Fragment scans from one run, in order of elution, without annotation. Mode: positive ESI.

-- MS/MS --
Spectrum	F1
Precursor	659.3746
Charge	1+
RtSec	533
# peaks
149.1656:276 | 196.0516:539
211.0763:419 | 257.1425:884
265.2130:444 | 271.9499:196
296.0390:487 | 321.1726:305
329.0955:297 | 347.2561:331
358.7583:351 | 361.2183:210
395.0628:291 | 412.1955:285
425.2713:267 | 429.3350:338
503.4198:206 | 504.8089:289
519.3622:335 | 520.3557:244
537.4319:223 | 553.2209:194
554.9186:423 | 558.7548:285
575.0306:407 | 583.9507:388
585.4737:359 | 598.9698:738
601.4745:221 | 614.8081:380
627.0409:245 | 629.8018:363
633.0811:239 | 639.3775:205
641.5321:930 | 642.5954:1000

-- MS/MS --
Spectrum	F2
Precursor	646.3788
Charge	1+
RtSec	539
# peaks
201.1028:54 | 401.3279:113
529.3085:204 | 534.4132:57
583.4999:28 | 587.1099:22
601.3214:1000 | 602.3425:23
628.5123:38

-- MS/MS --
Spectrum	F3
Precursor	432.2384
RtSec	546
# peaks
98.9839:1000 | 109.0694:45
113.0446:58 | 128.9536:147
208.9532:278 | 210.9502:301
226.9054:51 | 279.2731:65
286.9980:49 | 318.2285:51
415.2289:74

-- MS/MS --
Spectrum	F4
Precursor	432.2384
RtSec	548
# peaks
126.9842:35 | 142.9983:28
162.8380:30 | 207.0642:70
208.9703:91 | 210.9649:96
219.0430:29 | 247.0985:37
299.3670:28 | 303.1720:49
313.1380:34 | 318.0746:37
318.9511:85 | 319.8898:27
320.9061:1000 | 322.0091:80
322.9651:953 | 323.8394:51
329.4060:45 | 341.2412:35
343.2702:31 | 344.1461:66
347.0714:66 | 355.8618:57
358.2704:58 | 361.0454:57
369.2946:50 | 372.1827:63
373.1086:41 | 374.9867:35
387.2488:213 | 397.2529:47
414.2764:189 | 415.2725:785
416.0932:89 | 432.2336:531

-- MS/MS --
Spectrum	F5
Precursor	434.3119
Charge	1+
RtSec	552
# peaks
109.0559:35 | 125.0587:36
149.0860:39 | 151.1268:32
211.0289:45 | 212.9640:79
280.2340:47 | 293.2348:40
303.2399:54 | 306.2169:40
308.2483:29 | 320.9883:292
321.9290:165 | 322.9786:393
323.9211:78 | 324.9831:187
332.3069:36 | 341.3924:39
349.0270:34 | 350.3257:70
353.1700:55 | 371.2465:66
373.2949:47 | 374.1992:65
375.0726:83 | 385.3141:33
389.3596:32 | 390.4045:1000
391.2273:39 | 393.1503:46
397.2358:65 | 399.3663:84
416.3423:553 | 417.3525:323
425.2779:91 | 426.2646:29

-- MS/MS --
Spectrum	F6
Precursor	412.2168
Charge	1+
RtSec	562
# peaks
301.1044:172 | 327.1548:275
329.2542:376 | 338.2354:238
352.1561:160 | 355.2983:218
367.3058:191 | 369.1899:152
376.3581:178 | 394.3340:1000
395.3223:937

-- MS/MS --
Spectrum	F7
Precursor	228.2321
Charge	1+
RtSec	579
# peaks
63.0212:60 | 88.0194:34
97.0767:81 | 102.0005:76
104.9941:23 | 109.1246:74
111.0512:54 | 128.0746:364
129.1553:109 | 134.9898:34
137.0722:55 | 144.0874:73
150.0668:121 | 155.1588:82
157.0334:57 | 166.0149:125
168.1524:167 | 170.1556:344
171.0955:56 | 173.1044:371
174.1608:91 | 182.0253:75
186.0918:68 | 187.1570:184
191.8719:255 | 194.1284:24
200.9904:713 | 210.1889:1000
211.1466:694

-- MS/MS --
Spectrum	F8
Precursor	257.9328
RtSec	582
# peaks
116.0597:1000

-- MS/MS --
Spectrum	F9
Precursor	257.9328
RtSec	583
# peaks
76.0699:136 | 88.0539:143
109.1387:47 | 128.1238:52
130.9994:208 | 138.0397:46
163.1530:38 | 181.8614:53
194.2043:72 | 195.1793:70
198.0434:60 | 212.0813:62
214.9070:72 | 216.0806:189
223.0827:115 | 230.1080:92
239.1678:89 | 240.1762:1000
241.1735:775

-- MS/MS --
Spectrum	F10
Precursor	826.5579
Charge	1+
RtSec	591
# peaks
221.9882:111 | 605.7673:31
627.6198:1000 | 641.7122:64
714.5358:20 | 725.5953:189
728.7516:25 | 739.6422:32
817.7314:24

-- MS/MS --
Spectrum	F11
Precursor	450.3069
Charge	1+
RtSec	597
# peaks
167.1932:39 | 177.1035:24
193.2343:27 | 225.2844:22
250.2761:22 | 273.1981:37
281.1111:35 | 289.2281:39
300.9120:35 | 311.2931:27
318.2361:47 | 326.0173:38
334.3541:37 | 337.3018:24
349.3056:24 | 353.3158:56
363.9296:21 | 365.1887:37
366.3640:30 | 371.3465:26
378.6801:27 | 388.2734:36
389.2902:50 | 391.2592:84
392.3357:1000 | 393.0920:105
393.9162:41 | 404.4365:39
405.2542:106 | 406.0298:38
418.3006:35 | 421.4208:42
428.8576:21 | 432.3916:222
433.3587:56 | 434.0975:27

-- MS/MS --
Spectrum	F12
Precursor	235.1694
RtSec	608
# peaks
95.1001:33 | 113.1064:85
121.0382:51 | 123.0537:36
129.0943:44 | 135.1074:142
137.1243:59 | 147.0277:49
149.0558:51 | 163.1700:33
164.2048:72 | 165.1384:38
175.1577:89 | 177.1352:173
179.1663:324 | 180.1101:27
181.1987:110 | 182.1607:54
189.1807:101 | 191.1088:42
193.0493:340 | 199.2555:160
217.1915:1000 | 218.1798:87
220.2210:21

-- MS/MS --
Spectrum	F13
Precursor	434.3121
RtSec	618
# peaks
173.1183:70 | 177.0464:50
190.1116:48 | 201.1495:79
208.9679:60 | 210.9372:170
263.1541:105 | 269.0210:95
291.2758:86 | 294.3046:96
303.3452:65 | 320.3867:76
321.0173:356 | 322.0546:97
322.9123:1000 | 324.9696:249
332.1645:151 | 337.0356:50
340.2576:53 | 348.9378:106
350.3462:356 | 351.2551:72
360.3913:110 | 371.2224:136
374.9542:84 | 376.2658:141
378.3606:49 | 385.3727:86
389.3180:102 | 390.8200:268
398.3042:95 | 399.4016:65
409.1637:176 | 416.3506:525
417.2750:333 | 425.3951:245

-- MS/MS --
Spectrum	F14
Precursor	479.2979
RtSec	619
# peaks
149.0198:61 | 182.1252:82
210.9335:73 | 212.9893:53
250.8659:52 | 252.1129:91
273.1134:65 | 335.2763:121
349.2869:57 | 363.3076:63
368.2824:50 | 373.1407:107
380.2860:71 | 391.3551:131
392.3398:1000 | 395.0143:71
401.3661:55 | 404.1272:46
416.3188:105 | 419.3958:264
421.2251:57 | 422.3343:49
426.4781:121 | 433.4727:112
434.3700:192 | 435.1638:103
435.9654:78 | 438.0077:55
443.4768:88 | 448.3813:100
461.3807:759 | 462.2286:388
463.5327:54 | 471.4409:57
473.4396:271 | 477.2175:69

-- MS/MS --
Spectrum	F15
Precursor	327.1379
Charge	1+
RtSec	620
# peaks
98.9838:251 | 105.0332:521
149.0598:47 | 153.0701:73
164.9204:77 | 174.9926:40
177.0543:118 | 205.0858:1000
215.0261:24 | 229.1012:33
233.0360:120 | 249.0909:82
251.0470:52 | 281.1164:57
309.1483:669

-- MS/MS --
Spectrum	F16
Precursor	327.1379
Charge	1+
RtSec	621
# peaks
104.9565:239 | 148.9759:29
174.9539:79 | 195.0903:22
199.1345:21 | 205.0155:1000
207.1019:75 | 211.0914:29
223.0581:25 | 249.0286:21
250.9340:353 | 251.9453:30
253.1324:20 | 267.0674:54
271.0433:21 | 281.2130:31
285.0779:38 | 309.1012:903
310.0895:75

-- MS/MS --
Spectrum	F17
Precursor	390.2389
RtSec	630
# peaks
223.2147:34 | 306.1976:1000
307.2398:320 | 362.3613:28
372.2435:57 | 373.3643:32

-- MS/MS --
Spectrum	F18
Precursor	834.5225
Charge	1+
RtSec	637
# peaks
124.9376:88 | 142.9483:110
193.0454:21 | 207.9975:52
463.2191:643 | 465.2339:280
590.2217:20 | 645.5520:29
747.4900:1000

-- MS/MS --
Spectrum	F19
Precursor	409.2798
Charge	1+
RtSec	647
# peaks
134.9411:89 | 149.1098:55
153.1620:56 | 164.9123:58
189.0666:42 | 193.2188:84
206.9530:99 | 209.0327:45
223.2329:71 | 238.2479:44
254.2684:63 | 261.2286:48
263.2709:59 | 275.3366:41
279.1409:67 | 281.0217:41
287.1026:60 | 292.6821:62
294.9725:38 | 309.2906:61
318.3347:41 | 321.2907:66
325.0610:107 | 326.7965:67
333.3005:55 | 347.3437:105
349.1978:101 | 350.2518:118
351.1893:239 | 355.1822:48
363.2628:138 | 366.0398:41
373.1943:66 | 383.1972:47
391.2397:1000 | 392.2938:185

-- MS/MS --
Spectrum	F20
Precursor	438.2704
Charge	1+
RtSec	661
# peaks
392.3846:58 | 393.3032:367
403.3174:29 | 421.3614:1000

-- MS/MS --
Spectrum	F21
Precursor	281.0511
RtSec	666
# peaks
94.9462:5 | 123.1167:9
163.0020:6 | 177.1511:6
209.2001:6 | 252.1280:7
281.0512:1000

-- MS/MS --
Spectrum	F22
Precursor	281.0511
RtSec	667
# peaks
81.0690:29 | 109.0542:51
111.1465:28 | 123.0849:42
125.0401:41 | 135.0349:25
147.0018:25 | 149.0866:23
153.0844:29 | 155.1998:21
157.1077:35 | 167.1871:49
169.0558:22 | 175.0914:29
183.0701:64 | 185.1950:33
205.1577:51 | 207.0712:69
211.1993:49 | 219.2497:22
223.1557:45 | 233.1709:36
235.0967:75 | 236.0113:22
239.2711:26 | 245.2362:226
249.2228:72 | 263.2500:1000
264.0775:47

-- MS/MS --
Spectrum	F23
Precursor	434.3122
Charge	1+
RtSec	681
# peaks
102.0106:286 | 209.0581:102
210.9886:507 | 213.0294:80
219.2088:87 | 249.0363:96
261.9875:89 | 264.0871:117
276.1539:126 | 294.3184:102
296.0750:107 | 306.2400:122
312.2691:140 | 317.9929:80
320.9503:560 | 321.9615:173
322.9993:994 | 325.0149:516
335.2287:76 | 346.7426:123
348.9706:354 | 353.1797:73
361.2495:102 | 364.2979:92
371.3036:175 | 373.2535:203
374.0597:225 | 375.3731:238
377.2997:315 | 378.1142:94
379.2310:124 | 389.0406:269
389.9723:143 | 406.3097:309
417.3792:1000 | 426.4527:72

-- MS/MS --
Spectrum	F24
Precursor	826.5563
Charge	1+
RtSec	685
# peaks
222.0004:134 | 341.3669:28
468.2873:27 | 543.5258:33
605.4927:32 | 627.6006:1000
628.4256:22 | 641.6119:33
645.7536:29 | 725.6617:217
728.6750:47 | 741.8676:24
767.5509:25

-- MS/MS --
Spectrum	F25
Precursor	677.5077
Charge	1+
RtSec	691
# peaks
140.1271:35 | 403.3764:41
417.3325:20 | 426.2345:60
445.5067:39 | 460.7755:21
472.3841:27 | 473.4808:29
474.4533:177 | 491.2016:50
499.5508:23 | 515.4669:32
516.5950:51 | 531.3971:26
538.4807:1000 | 539.5569:89
545.2161:29 | 564.5967:43
565.4514:468 | 566.4914:74
572.5272:298 | 573.6012:21
614.5603:22 | 617.5658:24
619.4644:48 | 630.6119:208
634.2513:30 | 643.4922:167
645.6196:75 | 647.3262:30
668.9305:30

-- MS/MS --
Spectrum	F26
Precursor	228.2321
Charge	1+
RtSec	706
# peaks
71.0953:71 | 91.0149:60
96.0459:47 | 99.9305:27
112.0708:26 | 113.1034:37
114.0971:46 | 116.1278:92
122.1359:36 | 125.0997:49
126.1274:127 | 129.0351:31
130.1309:118 | 139.1436:48
142.0626:54 | 152.1617:73
153.0045:23 | 154.0897:29
157.1743:38 | 167.9794:53
168.9768:186 | 170.1020:170
171.1105:44 | 173.1673:24
175.1984:41 | 183.1092:23
186.0860:22 | 187.0033:131
192.1289:89 | 194.2260:52
200.1848:21 | 205.1290:77
210.1577:1000 | 211.2006:389

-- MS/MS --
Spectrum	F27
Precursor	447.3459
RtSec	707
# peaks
99.1125:189 | 141.1407:538
143.1060:38 | 148.9860:122
163.0208:28 | 165.0137:45
288.3374:29 | 289.1365:1000
292.2662:34 | 303.1634:55
307.1206:483 | 311.2154:53
316.1537:46 | 331.3957:27
345.0269:36 | 347.2348:44
365.1459:55 | 366.2000:41
368.3929:59 | 370.3278:69
374.8597:30 | 383.3783:39
384.2887:36 | 387.1220:97
388.1484:27 | 389.1101:76
389.7216:37 | 401.3991:27
403.3229:44 | 404.3105:27
411.5006:119 | 412.3778:29
420.2039:51 | 429.3434:525
431.2131:779 | 432.2691:85

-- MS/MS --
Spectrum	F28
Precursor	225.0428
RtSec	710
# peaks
85.0862:57 | 87.0875:29
98.0224:23 | 104.9744:126
109.1152:105 | 111.0300:85
123.0601:85 | 124.1256:31
127.0456:22 | 149.0435:23
150.1260:28 | 151.0981:153
153.0290:22 | 165.0603:118
166.8121:21 | 169.1788:74
179.1814:173 | 181.9389:32
189.1614:183 | 197.1441:100
207.0916:1000 | 209.0254:334
210.9946:50

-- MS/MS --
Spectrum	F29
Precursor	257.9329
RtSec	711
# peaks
71.0755:49 | 72.1038:182
103.8703:112 | 141.1125:99
147.1804:114 | 157.1453:115
162.0636:50 | 172.9001:149
183.1684:194 | 185.0615:237
187.1575:45 | 196.1271:51
198.0626:188 | 198.9811:240
201.1169:207 | 202.1590:311
213.1095:40 | 216.2704:520
223.0808:73 | 226.1367:126
230.2397:459 | 240.2216:1000
241.1728:816 | 241.9387:154

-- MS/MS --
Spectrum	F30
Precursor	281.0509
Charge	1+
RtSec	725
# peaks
105.0382:26 | 111.0884:42
113.0916:29 | 123.1056:138
126.9573:22 | 137.0496:35
139.1205:23 | 147.0176:39
149.1682:27 | 151.1538:46
153.0751:72 | 161.1967:29
169.1320:30 | 177.1921:21
179.1477:34 | 197.2178:32
203.2550:26 | 207.2468:130
217.1365:33 | 223.1563:58
225.2235:76 | 235.2930:88
237.2043:26 | 239.2028:50
245.2859:227 | 249.1761:46
263.1664:1000 | 264.0502:43

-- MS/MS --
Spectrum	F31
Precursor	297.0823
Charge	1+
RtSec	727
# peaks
99.1158:26 | 127.0756:28
134.9583:34 | 140.0594:28
149.1528:40 | 165.0908:48
183.1633:31 | 195.1202:34
205.2048:23 | 219.1209:104
233.2602:54 | 237.1205:49
243.2665:35 | 251.1693:91
255.1423:39 | 261.2821:71
265.2306:33 | 266.2681:40
279.2308:1000 | 280.2167:102
281.0329:738

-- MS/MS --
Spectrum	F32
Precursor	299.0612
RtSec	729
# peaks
99.0964:60 | 106.9642:42
109.1100:33 | 135.0752:95
138.9540:34 | 142.9412:45
149.1681:33 | 155.0647:163
165.1584:44 | 172.2092:39
176.1194:33 | 177.0605:507
178.1088:56 | 187.1306:29
194.1440:45 | 197.1576:36
199.0909:1000 | 203.2455:47
205.2023:42 | 210.1738:52
213.2068:28 | 214.0462:40
215.1872:84 | 217.1776:28
225.1028:102 | 229.2177:65
239.1581:340 | 241.2762:54
243.2056:134 | 253.2044:190
257.0628:70 | 263.2143:179
271.2850:271 | 281.2513:681
282.3312:42 | 283.1518:442

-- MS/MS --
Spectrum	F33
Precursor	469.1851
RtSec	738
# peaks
113.0045:23 | 148.9770:95
199.2133:38 | 217.0840:47
235.1283:145 | 236.0095:22
267.2680:21 | 297.1518:31
303.1057:78 | 315.3612:25
329.0595:35 | 363.8292:36
365.2726:49 | 383.2298:1000
384.2152:117 | 387.1571:34
395.6527:37 | 401.1210:79
402.3203:21 | 409.2006:56
410.2911:89 | 411.4355:84
423.3757:24 | 424.7058:125
426.0363:28 | 438.4426:28
451.2637:224 | 452.3216:76

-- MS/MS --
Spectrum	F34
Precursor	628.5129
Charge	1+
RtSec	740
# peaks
140.1586:33 | 313.2647:22
377.3511:56 | 474.5081:62
489.4879:240 | 516.4054:1000
517.4671:224 | 527.2736:37
531.3948:24 | 585.4021:21
611.3598:184 | 613.6592:23

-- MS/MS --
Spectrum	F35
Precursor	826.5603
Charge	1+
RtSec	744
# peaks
221.9094:180 | 468.2963:37
542.1057:33 | 560.3445:26
605.7170:64 | 619.7773:23
627.6425:1000 | 641.5241:72
725.5302:226 | 726.1440:29
728.8114:36 | 739.6397:33
741.9813:24 | 747.6215:24
768.2683:26 | 782.9401:20
801.0574:24

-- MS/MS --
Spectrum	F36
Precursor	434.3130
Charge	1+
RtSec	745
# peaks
148.9586:102 | 164.9156:139
171.0702:191 | 185.0932:134
207.0015:65 | 208.9473:78
210.8762:110 | 253.2922:67
268.7904:59 | 271.1014:72
290.1700:68 | 311.2925:61
320.8897:324 | 321.9389:150
322.8809:941 | 323.9906:224
324.9226:252 | 331.2522:70
333.2564:61 | 335.2988:107
339.2574:131 | 347.1873:109
348.9701:390 | 350.0031:172
353.0846:67 | 371.2477:105
375.1649:205 | 376.4352:801
377.3634:191 | 390.9331:405
398.2471:94 | 399.3752:233
402.3225:93 | 404.2598:69
416.2837:1000 | 417.3281:644

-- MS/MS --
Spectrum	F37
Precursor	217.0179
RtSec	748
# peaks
61.0191:27 | 95.0589:29
99.0920:34 | 111.0454:156
119.0136:43 | 129.0600:41
129.9745:42 | 134.9586:31
147.0963:96 | 155.0403:1000
157.1013:614 | 157.9240:109
159.1839:72 | 161.1445:357
171.1400:108 | 173.0666:858
175.1667:110 | 177.0642:54
189.1917:99 | 199.0793:948
200.0381:62

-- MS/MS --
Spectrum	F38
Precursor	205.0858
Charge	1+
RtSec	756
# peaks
84.9130:102 | 105.1432:198
107.1337:32 | 109.0482:158
121.1290:245 | 135.1464:738
149.1097:1000 | 150.1488:103
159.0203:156 | 163.0484:806
164.0942:111 | 177.0199:267
187.1862:497 | 188.0719:271

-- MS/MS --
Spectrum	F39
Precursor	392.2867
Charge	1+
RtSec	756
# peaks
128.9530:44 | 149.0232:75
150.0271:34 | 207.1125:204
224.1396:88 | 290.1842:53
307.1844:79 | 308.1968:1000
374.2431:374

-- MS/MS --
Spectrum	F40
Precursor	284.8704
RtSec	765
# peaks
160.9770:220 | 164.9204:525
188.7863:79 | 203.9272:96
240.2311:267 | 256.2627:521
257.2656:117 | 284.8699:1000

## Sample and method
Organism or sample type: Homo sapiens
MS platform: LTQ Orbitrap Velos
Preparation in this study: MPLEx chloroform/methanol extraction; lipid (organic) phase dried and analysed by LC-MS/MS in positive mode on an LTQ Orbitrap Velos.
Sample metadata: treatment: MERS-CoV delta35 mutant infection; time: 0 hours; material: Calu-3 2B4 cells; method: lipidomics, positive mode
Title: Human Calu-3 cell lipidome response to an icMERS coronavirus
